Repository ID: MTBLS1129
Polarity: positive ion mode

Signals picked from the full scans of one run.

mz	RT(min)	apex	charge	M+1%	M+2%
905.919	3.34	5.4e3	-	-	-
689.016	3.34	4.9e3	3	112	-
612.312	3.34	4.7e3	-	-	-
604.293	3.34	4.6e3	3	130	-
858.012	3.34	4.5e3	-	-	-
944.067	3.34	3.9e3	-	-	-
651.437	3.34	3.8e3	-	-	-
705.473	3.35	2.1e4	-	-	-
858.409	3.35	1.3e4	-	-	-
858.612	3.35	1.3e4	-	-	-
858.205	3.35	1.1e4	-	-	-
715.344	3.35	9.4e3	3	115	-
858.807	3.35	9.0e3	-	-	-
846.467	3.35	9.0e3	-	-	-
910.531	3.35	7.1e3	1	41	-
603.286	3.35	6.7e3	3	83	-
715.178	3.35	6.0e3	1	44	-
713.951	3.35	4.8e3	-	-	-
725.381	3.35	4.6e3	3	85	-
455.771	3.35	4.6e3	2	51	-
848.261	3.35	4.5e3	-	-	-
850.063	3.35	3.8e3	-	-	-
906.099	3.35	3.5e3	-	-	-
895.620	3.35	1.5e4	-	-	-
715.511	3.35	1.3e4	-	-	-
895.822	3.35	1.3e4	-	-	-
895.425	3.35	1.2e4	-	-	-
715.849	3.35	5.3e3	-	-	-
859.011	3.35	5.0e3	-	-	-
944.179	3.35	4.9e3	-	-	-
849.960	3.35	4.7e3	-	-	-
895.216	3.35	4.6e3	-	-	-
468.720	3.35	4.0e3	-	-	-
899.490	3.35	3.8e3	-	-	-
903.412	3.35	3.8e3	-	-	-
865.994	3.35	3.5e3	-	-	-
939.960	3.36	2.2e4	-	-	-
746.523	3.36	1.2e4	3	69	-
746.354	3.36	1.1e4	3	110	-
940.293	3.36	9.8e3	-	-	-
896.023	3.36	9.7e3	-	-	-
846.570	3.36	7.8e3	-	-	-
272.936	3.36	7.5e3	-	-	-
896.225	3.36	5.6e3	-	-	-
680.632	3.36	4.4e3	2	113	-
898.489	3.36	4.0e3	-	-	-
869.919	3.36	3.8e3	2	147	-
760.575	3.36	3.6e3	-	-	-
536.280	3.36	2.2e4	2	58	-
680.882	3.36	6.0e3	-	-	-
690.619	3.36	5.3e3	3	75	-
746.189	3.36	5.1e3	1	52	-
738.390	3.36	4.4e3	-	-	-
678.850	3.36	4.4e3	2	92	-
940.519	3.36	4.1e3	-	-	-
903.206	3.36	4.0e3	-	-	-
594.546	3.37	4.8e3	-	-	-
703.268	3.37	4.3e3	-	-	-
944.288	3.37	4.2e3	-	-	-
490.276	3.37	3.8e3	-	-	-
657.386	3.37	3.7e3	-	-	-
641.247	3.37	6.6e3	3	81	-
639.025	3.37	4.6e3	3	106	-
942.395	3.38	1.4e4	2	83	-
239.966	3.38	8.3e3	-	-	-
830.758	3.38	3.6e3	-	-	-
614.829	3.39	1.0e4	2	73	-
694.412	3.39	7.7e3	2	73	-
755.052	3.39	5.6e3	-	-	-
664.362	3.40	7.0e3	2	51	-
922.617	3.40	4.5e3	-	-	-
272.933	3.42	8.0e3	-	-	-
922.505	3.42	5.8e3	-	-	-
655.342	3.42	4.6e3	-	-	-
932.944	3.42	4.3e3	-	-	-
583.087	3.42	3.7e3	-	-	-
542.718	3.43	8.6e3	2	53	-
203.063	3.43	8.2e3	-	-	-
721.387	3.43	5.0e3	2	47	-
772.194	3.43	4.9e3	-	-	-
771.996	3.43	4.5e3	-	-	-
388.192	3.43	4.0e3	2	42	-
199.186	3.43	3.6e3	-	-	-
523.744	3.43	5.7e3	2	60	-
991.374	3.43	4.2e3	-	-	-
772.596	3.43	3.9e3	-	-	-
991.499	3.43	3.6e3	-	-	-
842.799	3.44	1.1e4	-	-	-
842.396	3.44	1.1e4	-	-	-
805.183	3.44	1.0e4	1	21	-
805.786	3.44	7.1e3	-	-	-
842.999	3.44	6.8e3	-	-	-
772.408	3.44	5.6e3	-	-	-
485.207	3.44	4.6e3	2	49	-
805.988	3.44	4.4e3	-	-	-
842.598	3.44	1.3e4	-	-	-
805.388	3.44	1.0e4	-	-	-
805.586	3.44	9.4e3	-	-	-
873.941	3.44	7.5e3	2	122	-
771.420	3.44	7.2e3	-	-	-
